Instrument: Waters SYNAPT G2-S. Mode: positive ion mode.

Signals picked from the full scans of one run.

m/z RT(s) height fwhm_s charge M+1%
296.230 402 6.2e2 13 - -
178.916 402 5.8e2 10 - -
196.922 403 1.8e3 46 - -
411.281 403 1.0e3 15 - -
283.144 403 6.8e2 7 - -
451.288 405 1.8e3 6 - -
334.264 405 1.2e3 10 - -
775.188 405 8.0e2 9 - -
219.944 405 6.2e2 7 - -
645.597 405 5.7e2 10 - -
369.300 406 3.4e3 6 - -
304.247 406 2.4e3 7 - -
555.398 406 2.4e3 11 1 24
647.470 406 1.7e3 5 - -
718.518 406 1.2e3 6 - -
219.912 406 1.0e3 105 - -
281.276 406 8.0e2 38 - -
181.165 406 7.6e2 39 - -
550.443 406 6.5e2 6 - -
354.317 406 5.7e2 43 - -
182.197 406 4.5e2 14 - -
647.636 407 2.5e3 9 - -
648.471 407 1.3e3 13 - -
777.172 408 2.1e3 11 - -
245.915 408 1.5e3 68 - -
290.889 408 1.2e3 48 - -
269.936 408 1.1e3 20 - -
777.580 408 1.1e3 7 - -
672.634 408 1.1e3 4 - -
682.143 409 3.3e3 8 - -
818.784 409 3.3e3 7 - -
682.810 409 3.0e3 8 - -
819.183 409 2.5e3 6 - -
818.382 409 2.3e3 5 1 60
720.904 409 1.8e3 30 - -
648.301 409 1.3e3 11 - -
335.250 409 1.3e3 4 - -
253.151 409 1.0e3 4 - -
303.264 409 9.7e2 22 - -
124.952 409 8.3e2 7 - -
599.256 409 8.2e2 8 - -
275.915 409 7.7e2 5 - -
656.623 409 6.7e2 9 - -
441.179 409 6.0e2 10 - -
130.963 410 9.1e3 157 - -
682.477 410 7.2e3 6 - -
818.584 410 3.8e3 5 - -
558.099 410 3.3e3 5 - -
794.948 410 3.0e3 5 - -
818.984 410 3.0e3 5 - -
634.616 410 2.8e3 5 3 97
648.133 410 2.6e3 12 - -
261.129 410 2.6e3 4 - -
795.348 410 2.5e3 6 - -
662.613 410 2.5e3 6 3 122
672.804 410 2.4e3 7 3 176
585.115 410 2.3e3 5 - -
662.778 410 2.0e3 8 3 93
171.154 410 2.0e3 132 - -
584.972 410 1.7e3 6 - -
807.178 410 1.7e3 9 - -
701.658 410 1.4e3 6 - -
701.489 410 1.4e3 14 - -
672.645 410 1.2e3 5 - -
175.153 410 9.6e2 52 - -
119.081 410 9.2e2 36 - -
283.182 410 8.5e2 19 - -
784.962 411 9.4e3 6 - -
784.160 411 9.2e3 6 1 41
560.673 411 7.6e3 6 - -
560.529 411 6.7e3 7 - -
682.311 411 6.3e3 6 3 87
560.816 411 6.0e3 6 - -
560.959 411 4.2e3 4 - -
560.386 411 3.8e3 6 - -
672.971 411 3.7e3 7 2 42
634.782 411 3.1e3 6 - -
980.466 411 3.0e3 6 - -
980.216 411 2.4e3 5 2 112
561.101 411 2.2e3 5 - -
807.374 411 2.2e3 9 - -
761.550 411 2.1e3 6 - -
305.282 411 2.0e3 31 - -
673.307 411 1.9e3 5 - -
761.348 411 1.9e3 9 - -
558.244 411 1.8e3 6 - -
795.550 411 1.5e3 6 - -
634.452 411 1.4e3 6 - -
192.949 411 1.4e3 27 - -
795.747 411 1.1e3 5 - -
429.306 411 1.1e3 24 - -
497.321 412 7.0e3 6 1 16
557.956 412 2.9e3 4 - -
795.148 412 2.5e3 5 - -
504.425 412 2.2e3 6 - -
109.963 412 9.3e2 22 - -
661.468 413 4.3e3 4 - -
709.307 413 3.5e3 6 - -
709.507 413 3.2e3 4 - -
661.668 413 3.0e3 7 - -
